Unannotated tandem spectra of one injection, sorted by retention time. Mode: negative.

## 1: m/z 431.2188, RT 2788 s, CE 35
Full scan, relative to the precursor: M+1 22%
152.9693 ... 100
171.0105 ... 8

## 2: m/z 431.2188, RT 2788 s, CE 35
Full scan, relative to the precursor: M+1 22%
152.9864 ... 100
153.9904 ... 16
171.0556 ... 9

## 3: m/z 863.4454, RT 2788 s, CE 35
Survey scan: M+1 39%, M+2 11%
431.1658 ... 100
511.0877 ... 7

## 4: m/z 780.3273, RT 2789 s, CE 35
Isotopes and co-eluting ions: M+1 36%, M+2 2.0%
431.2993 ... 100
762.3881 ... 13
430.6885 ... 10
605.5586 ... 8
690.6346 ... 8
528.2922 ... 7
348.2880 ... 5
761.5873 ... 5
572.3830 ... 5
763.7755 ... 4
403.9714 ... 4
283.0710 ... 4

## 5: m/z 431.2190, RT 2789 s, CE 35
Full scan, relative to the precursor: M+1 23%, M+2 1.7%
152.9613 ... 100
171.0564 ... 9

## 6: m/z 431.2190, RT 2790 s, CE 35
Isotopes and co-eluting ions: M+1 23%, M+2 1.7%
153.0082 ... 100
154.0648 ... 15
171.0180 ... 8

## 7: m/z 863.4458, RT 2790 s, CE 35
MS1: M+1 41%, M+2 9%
431.1486 ... 100
511.2551 ... 7

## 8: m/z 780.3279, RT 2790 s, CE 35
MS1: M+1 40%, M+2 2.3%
431.2233 ... 100
525.0287 ... 18
500.7271 ... 17
282.6996 ... 11
348.1273 ... 9
514.8919 ... 9
530.0820 ... 8
404.2373 ... 8
761.2632 ... 8
270.2861 ... 6
388.1238 ... 6
762.9763 ... 6
759.7747 ... 4

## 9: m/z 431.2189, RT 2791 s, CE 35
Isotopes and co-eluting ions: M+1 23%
152.9623 ... 100
171.0112 ... 7

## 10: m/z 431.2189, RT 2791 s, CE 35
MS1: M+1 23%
152.9809 ... 100
154.1146 ... 16
171.0341 ... 7

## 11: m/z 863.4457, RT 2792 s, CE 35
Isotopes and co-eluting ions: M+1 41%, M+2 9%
431.1304 ... 100
511.0949 ... 9

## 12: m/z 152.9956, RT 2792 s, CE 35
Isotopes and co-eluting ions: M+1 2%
79.0563 ... 100
96.9665 ... 49

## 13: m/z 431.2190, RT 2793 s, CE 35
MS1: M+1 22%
153.0089 ... 100
171.0242 ... 8

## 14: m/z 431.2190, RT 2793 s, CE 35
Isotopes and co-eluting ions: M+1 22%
152.9476 ... 100
153.9835 ... 16
171.1053 ... 9

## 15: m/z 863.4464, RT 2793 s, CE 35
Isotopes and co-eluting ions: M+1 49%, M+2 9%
431.1269 ... 100
511.0741 ... 8

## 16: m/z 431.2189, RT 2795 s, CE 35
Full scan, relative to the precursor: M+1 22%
152.9846 ... 100
170.9739 ... 8

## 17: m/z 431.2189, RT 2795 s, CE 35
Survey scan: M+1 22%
152.9735 ... 100
153.9825 ... 19
171.0503 ... 7

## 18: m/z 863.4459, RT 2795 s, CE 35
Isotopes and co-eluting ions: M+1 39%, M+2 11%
431.2162 ... 100
511.1895 ... 8

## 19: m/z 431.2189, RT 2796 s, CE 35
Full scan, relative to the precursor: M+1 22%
152.9405 ... 100
170.9755 ... 8

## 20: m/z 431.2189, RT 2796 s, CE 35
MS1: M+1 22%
152.9590 ... 100
154.0115 ... 17
171.0150 ... 8

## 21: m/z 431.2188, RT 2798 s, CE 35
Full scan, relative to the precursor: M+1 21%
153.0233 ... 100
170.9904 ... 8

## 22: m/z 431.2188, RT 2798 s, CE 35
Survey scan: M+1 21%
152.9867 ... 100
154.0595 ... 17
171.0499 ... 8

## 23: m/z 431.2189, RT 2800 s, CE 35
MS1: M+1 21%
152.9625 ... 100
170.9784 ... 9

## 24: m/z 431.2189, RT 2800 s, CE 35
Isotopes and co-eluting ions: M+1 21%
152.9853 ... 100
154.0650 ... 18
171.0023 ... 11

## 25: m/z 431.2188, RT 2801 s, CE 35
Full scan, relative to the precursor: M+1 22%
152.9671 ... 100
170.9938 ... 9

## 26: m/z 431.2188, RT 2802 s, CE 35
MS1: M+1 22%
153.0136 ... 100
154.0298 ... 16
171.0274 ... 9

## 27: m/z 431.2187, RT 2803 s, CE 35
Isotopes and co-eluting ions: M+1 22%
152.9704 ... 100
171.0632 ... 9

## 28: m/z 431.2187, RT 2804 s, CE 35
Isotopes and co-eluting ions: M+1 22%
152.9607 ... 100
154.0667 ... 16
170.9264 ... 7

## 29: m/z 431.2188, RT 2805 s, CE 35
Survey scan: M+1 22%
153.0030 ... 100
171.0453 ... 8

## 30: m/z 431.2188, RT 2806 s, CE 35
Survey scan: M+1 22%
153.0101 ... 100
153.9774 ... 17
171.0583 ... 9

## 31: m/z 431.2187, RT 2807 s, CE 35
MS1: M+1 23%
153.0027 ... 100
171.0205 ... 8

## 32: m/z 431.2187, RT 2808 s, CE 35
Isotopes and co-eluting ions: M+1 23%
152.9577 ... 100
154.0091 ... 17
171.0490 ... 8

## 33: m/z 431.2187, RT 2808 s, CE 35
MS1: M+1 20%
153.0543 ... 100
171.0629 ... 8

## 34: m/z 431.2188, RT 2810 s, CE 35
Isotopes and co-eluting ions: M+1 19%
153.0064 ... 100
171.0633 ... 8

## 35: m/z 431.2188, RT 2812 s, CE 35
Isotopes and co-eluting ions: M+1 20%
152.9833 ... 100
171.0457 ... 8

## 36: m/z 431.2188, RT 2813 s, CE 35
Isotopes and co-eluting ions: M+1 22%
152.9728 ... 100
171.0750 ... 8

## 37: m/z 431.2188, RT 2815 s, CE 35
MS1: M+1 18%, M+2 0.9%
152.9632 ... 100
171.0545 ... 8

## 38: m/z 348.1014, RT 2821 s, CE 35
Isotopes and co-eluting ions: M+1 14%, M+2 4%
207.1020 ... 100
304.0764 ... 90

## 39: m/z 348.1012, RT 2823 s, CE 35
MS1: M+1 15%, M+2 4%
207.0650 ... 100
304.0626 ... 81

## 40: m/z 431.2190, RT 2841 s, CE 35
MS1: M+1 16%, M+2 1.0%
153.0054 ... 100
171.0653 ... 7

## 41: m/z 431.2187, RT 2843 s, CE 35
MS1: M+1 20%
153.0126 ... 100
171.0808 ... 8

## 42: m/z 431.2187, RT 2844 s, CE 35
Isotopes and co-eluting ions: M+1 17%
153.0639 ... 100
171.0491 ... 7

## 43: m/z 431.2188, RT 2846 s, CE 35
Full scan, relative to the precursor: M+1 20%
152.9998 ... 100
170.9561 ... 9

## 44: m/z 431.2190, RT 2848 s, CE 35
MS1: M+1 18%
152.9699 ... 100
171.0349 ... 7

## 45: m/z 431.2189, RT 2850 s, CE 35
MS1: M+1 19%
152.9840 ... 100
170.9806 ... 7

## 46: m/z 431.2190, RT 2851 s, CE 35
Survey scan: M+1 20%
152.9909 ... 100
171.0167 ... 7

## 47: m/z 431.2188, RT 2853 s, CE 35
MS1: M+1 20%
153.0058 ... 100
171.0948 ... 7

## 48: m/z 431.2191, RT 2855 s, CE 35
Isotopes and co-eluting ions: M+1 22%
152.9931 ... 100
171.0679 ... 7

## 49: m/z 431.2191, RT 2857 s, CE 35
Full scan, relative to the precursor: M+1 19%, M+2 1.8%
153.0149 ... 100
170.9796 ... 9

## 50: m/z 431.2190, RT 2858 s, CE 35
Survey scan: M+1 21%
153.0419 ... 100
171.0477 ... 7

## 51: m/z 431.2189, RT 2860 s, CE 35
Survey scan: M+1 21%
152.9827 ... 100
171.0432 ... 8

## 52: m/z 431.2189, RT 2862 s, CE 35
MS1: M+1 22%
152.9563 ... 100
171.1009 ... 7

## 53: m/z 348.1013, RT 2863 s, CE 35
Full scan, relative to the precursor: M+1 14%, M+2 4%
207.0233 ... 100
304.0114 ... 81

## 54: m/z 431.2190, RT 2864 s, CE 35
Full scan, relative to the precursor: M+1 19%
152.9931 ... 100
171.0804 ... 8

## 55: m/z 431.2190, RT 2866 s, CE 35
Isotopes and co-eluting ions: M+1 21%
152.9537 ... 100
170.9784 ... 7

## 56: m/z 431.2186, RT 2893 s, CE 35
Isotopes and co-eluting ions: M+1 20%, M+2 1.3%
152.9570 ... 100
170.9867 ... 6

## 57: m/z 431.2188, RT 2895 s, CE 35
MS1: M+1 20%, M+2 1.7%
152.9928 ... 100
171.0119 ... 6

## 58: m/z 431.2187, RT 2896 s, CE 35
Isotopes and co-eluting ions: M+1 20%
152.9587 ... 100
171.0220 ... 7

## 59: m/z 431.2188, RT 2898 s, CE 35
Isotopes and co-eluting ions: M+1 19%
152.9891 ... 100
171.0626 ... 7

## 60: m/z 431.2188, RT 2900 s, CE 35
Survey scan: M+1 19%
152.9878 ... 100
171.0066 ... 7

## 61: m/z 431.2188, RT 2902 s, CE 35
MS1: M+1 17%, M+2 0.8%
153.0078 ... 100
171.0473 ... 7

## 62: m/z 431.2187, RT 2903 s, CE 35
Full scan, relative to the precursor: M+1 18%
152.9935 ... 100
171.0325 ... 7

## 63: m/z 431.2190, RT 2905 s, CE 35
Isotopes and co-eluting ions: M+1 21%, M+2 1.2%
152.9707 ... 100
171.1009 ... 6

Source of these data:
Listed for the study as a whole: Jatropha curcas, blank sample
Instrument: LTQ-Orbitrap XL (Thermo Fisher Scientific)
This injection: isolate: KDRI2022_SE15_JC0002; tissue: fruit; organism: Jatropha curcas; dev stage: stage 2
Study: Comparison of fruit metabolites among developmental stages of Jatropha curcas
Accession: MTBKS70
